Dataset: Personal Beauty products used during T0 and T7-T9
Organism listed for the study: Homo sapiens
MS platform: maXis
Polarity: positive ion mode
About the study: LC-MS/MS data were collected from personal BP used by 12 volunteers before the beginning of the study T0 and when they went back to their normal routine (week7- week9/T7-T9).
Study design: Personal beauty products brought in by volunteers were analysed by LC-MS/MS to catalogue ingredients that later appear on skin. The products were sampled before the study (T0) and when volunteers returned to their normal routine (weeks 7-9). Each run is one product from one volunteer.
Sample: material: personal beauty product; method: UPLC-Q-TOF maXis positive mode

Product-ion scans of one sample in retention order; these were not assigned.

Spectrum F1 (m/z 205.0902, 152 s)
mz,RA
76.075,196
131.000,203
143.109,153
161.068,189
183.088,133
185.777,120
196.055,159
196.080,219
202.122,199
205.089,1000

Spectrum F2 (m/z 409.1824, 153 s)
mz,RA
157.081,162
159.939,76
168.181,284
229.075,126
245.060,115
277.133,176
277.812,104
282.130,108
307.025,166
320.174,201
341.234,216
351.251,144
357.095,151
357.230,155
362.181,216
365.047,147
409.183,1000

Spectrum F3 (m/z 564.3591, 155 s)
mz,RA
133.087,411
177.109,264
199.120,305
222.145,315
233.088,30
233.893,76
237.816,142
257.105,249
257.134,208
279.119,228
309.144,132
318.912,198
327.209,269
347.087,213
353.210,234
355.212,137
408.205,61
433.214,132
435.004,401
441.262,96
461.001,239
469.802,223
475.178,147
526.795,274
538.799,208
542.483,167
547.327,365
547.378,294
548.217,345
548.331,223
549.344,147
550.192,91
562.313,178
564.352,1000

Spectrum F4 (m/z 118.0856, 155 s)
mz,RA
92.451,336
118.084,1000

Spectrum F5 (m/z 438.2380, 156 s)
mz,RA
120.985,69
163.072,162
203.067,217
211.198,22
323.244,130
325.927,108
343.220,126
370.204,170
378.396,98
378.992,116
381.764,69
382.281,119
390.095,159
392.962,61
394.130,162
395.018,69
397.210,101
399.257,108
413.924,148
416.821,123
434.892,105
438.242,1000

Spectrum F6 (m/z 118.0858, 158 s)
mz,RA
89.061,212
118.085,1000

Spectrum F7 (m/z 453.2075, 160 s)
mz,RA
127.145,186
195.126,42
201.986,141
276.941,180
305.220,163
337.147,147
355.211,101
393.246,134
397.341,199
402.058,134
406.243,134
418.959,147
424.900,105
451.223,147
453.208,1000

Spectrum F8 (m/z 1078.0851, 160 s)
mz,RA
151.845,291
154.097,418
157.082,1000
159.088,482
279.092,127
302.863,191
546.947,173
584.485,91
603.102,159
603.160,159
604.274,109
607.053,114
641.381,150
761.826,109
812.736,164
828.866,164
833.336,141
834.886,168
840.346,159
884.858,127
892.022,182
943.981,146
1040.080,150

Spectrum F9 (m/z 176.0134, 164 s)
mz,RA
78.081,233
97.066,150
106.993,413
115.997,130
116.974,180
122.083,327
125.001,177
125.118,70
128.117,123
153.001,167
158.002,1000
158.125,57
159.004,300
168.855,87
176.014,490

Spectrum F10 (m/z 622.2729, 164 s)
mz,RA
160.992,254
232.921,233
342.829,233
363.984,175
376.245,307
384.956,169
387.296,48
393.960,281
406.383,79
412.413,95
413.168,63
413.989,238
415.126,169
423.025,270
444.454,265
455.248,228
475.984,201
477.977,185
508.719,180
525.283,1000
526.288,196
526.398,238
527.277,270
528.283,291
539.999,164
541.525,106
548.030,159
554.654,259
557.031,132
567.017,190
605.394,281
605.898,212
611.110,101
620.494,259

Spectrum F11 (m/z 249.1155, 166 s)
mz,RA
133.049,121
164.033,90
174.074,135
187.028,169
189.040,140
198.083,53
204.162,158
205.089,142
207.057,116
208.052,150
213.077,106
218.098,145
227.100,174
232.075,227
232.154,121
233.069,140
235.071,111
237.936,42
249.117,1000

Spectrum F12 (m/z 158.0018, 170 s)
mz,RA
106.989,1000
107.024,158
116.973,337
125.000,644
126.997,644
133.052,664
146.978,505

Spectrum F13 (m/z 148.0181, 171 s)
mz,RA
88.979,357
97.000,335
105.037,286
125.002,341
130.010,489
130.174,55
148.020,1000

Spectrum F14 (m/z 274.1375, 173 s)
mz,RA
107.070,186
124.079,351
127.107,206
138.032,191
170.153,1000
171.160,299
190.039,371
195.991,237
217.013,88
224.081,247
234.956,206
235.023,227
243.159,278
251.084,314
256.175,263
257.214,211
257.970,180
263.117,309
264.140,314
269.051,361

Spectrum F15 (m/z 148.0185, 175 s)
mz,RA
84.956,496
112.954,148
116.965,374
129.022,513
130.006,591
132.006,574
148.016,1000

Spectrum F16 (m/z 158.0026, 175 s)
mz,RA
97.968,423
106.989,452
125.001,1000
129.976,452
134.010,423
158.000,433

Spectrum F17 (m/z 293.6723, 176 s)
mz,RA
89.063,406
133.084,264
144.078,320
151.099,401
157.098,213
166.091,1000
174.072,249
188.101,284
189.108,279
192.938,223
193.159,239
196.085,299
198.100,401
203.107,244
207.055,223
210.118,376
218.086,355
233.066,325
239.155,320
242.122,223
249.116,305
251.077,208
252.981,218
253.139,340
259.086,264
263.114,254
272.093,254
273.136,345
277.088,482
277.123,229
283.176,284
285.163,305
291.109,223

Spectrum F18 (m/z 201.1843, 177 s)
mz,RA
97.995,767
102.017,667
128.945,783
146.971,633
147.966,700
158.960,833
162.003,817
163.143,317
165.000,567
169.991,917
172.076,600
176.987,750
177.980,933
183.141,1000
183.168,733
184.970,866
199.064,683

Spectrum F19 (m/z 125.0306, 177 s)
mz,RA
76.964,411
78.993,911
81.013,1000
90.075,607
104.025,982
106.009,839
107.004,553

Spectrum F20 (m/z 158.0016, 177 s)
mz,RA
106.991,445
117.956,299
125.000,239
141.093,222
158.001,1000

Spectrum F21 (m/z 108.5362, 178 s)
mz,RA
87.003,488
97.513,371
98.511,1000

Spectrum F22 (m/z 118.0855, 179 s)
mz,RA
81.044,148
101.023,103
118.086,1000

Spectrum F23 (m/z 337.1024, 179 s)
mz,RA
155.092,496
177.109,563
210.116,428
211.002,50
217.042,319
236.928,437
254.076,403
255.095,454
256.933,395
257.247,521
259.867,244
263.181,319
291.133,386
294.207,437
295.045,344
302.915,336
311.893,437
313.141,378
314.370,219
315.139,235
316.114,370
316.160,160
318.998,521
327.191,445
329.194,857
329.854,126
333.170,471
335.187,445
335.234,370
337.103,1000

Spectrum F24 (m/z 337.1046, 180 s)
mz,RA
115.070,239
144.076,221
151.094,183
177.109,301
188.103,380
205.041,272
210.110,239
219.074,183
227.033,211
291.139,141
295.163,258
314.134,150
318.206,183
318.692,333
329.201,207
330.179,178
337.109,1000

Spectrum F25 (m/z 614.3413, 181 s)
mz,RA
123.118,156
200.027,146
244.056,89
251.087,175
258.962,135
298.176,86
331.217,97
378.926,143
380.976,129
396.026,105
404.026,143
415.248,146
427.128,81
441.271,124
466.125,121
471.151,146
471.195,105
491.982,105
516.284,159
516.773,178
531.519,108
553.279,116
558.857,116
567.235,151
571.405,119
577.982,86
582.392,102
586.010,162
588.159,100
594.365,81
607.680,100
611.209,92
612.616,102
614.340,1000

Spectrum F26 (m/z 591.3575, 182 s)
mz,RA
87.039,136
89.059,354
131.071,145
131.087,176
132.932,139
133.084,604
134.092,142
159.108,136
161.113,145
177.109,306
205.141,148
221.137,184
222.147,159
240.155,134
283.172,125
303.926,142
309.133,167
309.201,201
327.198,142
355.200,159
371.233,125
372.230,134
414.652,125
415.254,134
459.281,223
465.031,148
491.232,159
496.149,176
501.201,167
504.294,125
517.591,128
529.321,139
536.103,145
547.329,153
581.337,148
591.352,1000

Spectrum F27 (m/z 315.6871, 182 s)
mz,RA
89.057,363
102.069,472
133.084,938
137.130,342
144.076,322
149.062,418
163.031,342
173.071,247
177.114,349
188.102,452
195.982,302
210.115,650
218.935,308
219.079,356
251.894,247
254.133,480
254.875,315
270.740,342
271.132,459
275.078,267
275.867,411
285.156,370
286.073,411
293.147,397
297.171,404
307.105,288
307.168,794
307.678,1000

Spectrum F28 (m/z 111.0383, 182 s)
mz,RA
91.021,680
91.042,231
97.106,295
99.011,1000

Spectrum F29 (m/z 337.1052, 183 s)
mz,RA
151.095,158
177.109,132
188.100,155
189.160,127
218.926,142
221.135,155
236.011,150
243.181,173
261.047,122
270.135,155
273.034,53
276.154,28
299.110,137
303.053,176
307.140,107
313.877,148
314.147,178
315.146,171
317.047,112
318.194,160
329.702,132
335.208,84
337.102,1000

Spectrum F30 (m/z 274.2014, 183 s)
mz,RA
80.885,242
106.085,1000
106.138,172
107.072,578
167.067,344
197.019,305
213.153,234
227.246,102
238.980,297
241.157,539
253.013,352
256.195,492
257.195,328
258.203,211
274.204,750

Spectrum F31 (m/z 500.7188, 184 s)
mz,RA
177.108,441
193.040,441
210.122,487
239.143,261
287.073,342
329.201,406
343.039,324
345.041,378
365.134,396
387.178,306
391.198,567
395.235,459
398.130,315
401.983,288
403.729,757
403.758,766
404.238,541
406.215,1000
406.719,406
407.205,585
407.654,549
414.211,378
414.774,396
415.244,423
420.058,441
423.770,478
439.902,496
440.239,441
444.710,441
451.709,478
454.176,567
455.172,549
461.133,288
479.294,406
483.744,378
498.476,478

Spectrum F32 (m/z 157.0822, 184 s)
mz,RA
116.980,188
117.094,135
143.014,145
157.080,1000

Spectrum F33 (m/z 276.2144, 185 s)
mz,RA
89.059,509
97.096,428
106.087,643
147.029,464
157.046,482
157.083,375
180.068,589
182.907,330
187.164,348
200.925,303
229.990,598
233.990,428
235.022,455
235.172,322
237.060,500
254.952,393
257.150,375
258.206,1000
259.207,303
274.202,357
276.218,598

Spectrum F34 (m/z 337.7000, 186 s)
mz,RA
89.057,361
90.062,458
111.072,403
129.028,493
133.084,694
135.089,312
144.074,306
147.048,507
161.012,451
166.086,319
183.071,423
188.111,354
207.175,389
210.121,1000
232.127,444
233.064,444
235.019,438
239.124,306
251.084,430
254.133,312
260.065,451
265.159,354
271.073,396
276.971,326
285.159,326
293.141,333
295.183,340
298.018,347
310.039,493
315.658,368
318.703,541
319.279,326
325.076,528
329.175,361
329.691,340
330.685,361

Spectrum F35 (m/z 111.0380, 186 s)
mz,RA
79.015,788
99.011,955
109.037,1000

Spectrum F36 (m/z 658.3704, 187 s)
mz,RA
118.899,122
158.087,210
173.173,206
178.997,168
279.880,219
285.163,97
297.246,198
335.397,210
370.900,160
372.924,273
417.211,151
422.433,172
429.288,206
467.061,176
497.150,210
505.867,156
516.212,160
526.461,303
557.847,172
558.340,139
559.214,265
560.304,525
562.024,84
562.769,63
564.336,76
565.692,97
577.370,244
608.773,391
615.068,206
653.536,130
655.133,122
655.398,156
655.535,63
656.131,63
656.803,101
658.368,1000

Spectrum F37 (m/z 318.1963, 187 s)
mz,RA
89.059,1000
102.057,402
103.051,575
135.075,283
150.064,394
151.094,205
156.101,504
173.076,449
183.031,157
199.055,142
221.147,449
229.057,425
259.229,220
273.126,236
277.010,496
283.172,457
301.063,307
301.239,409

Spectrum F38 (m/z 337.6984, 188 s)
mz,RA
101.057,944
101.129,85
125.031,366
133.088,521
161.052,254
172.862,690
173.024,676
180.106,817
191.024,634
209.016,1000
210.113,239
235.767,887
239.124,549
254.054,831
254.092,408
257.131,563
265.139,648
267.114,718
274.113,282
283.179,380
291.000,465
291.115,211
296.171,394
315.139,493
319.293,831
329.684,676
331.216,352
331.948,423

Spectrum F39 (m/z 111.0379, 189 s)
mz,RA
79.018,1000
87.004,843
92.943,410
96.010,590

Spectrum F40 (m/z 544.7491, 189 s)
mz,RA
95.009,364
144.074,350
149.063,350
162.068,399
304.089,482
310.221,420
317.030,350
320.918,378
346.117,343
374.981,448
419.280,420
425.068,357
436.767,832
445.284,853
447.755,839
448.269,399
448.651,399
448.777,497
450.243,1000
450.745,518
451.734,315
459.321,336
467.052,343
490.131,392
492.162,322
494.773,399
495.719,420
496.242,518
498.212,644
498.712,727
498.989,441
499.200,399
501.739,343
503.353,357
511.233,371
512.880,371
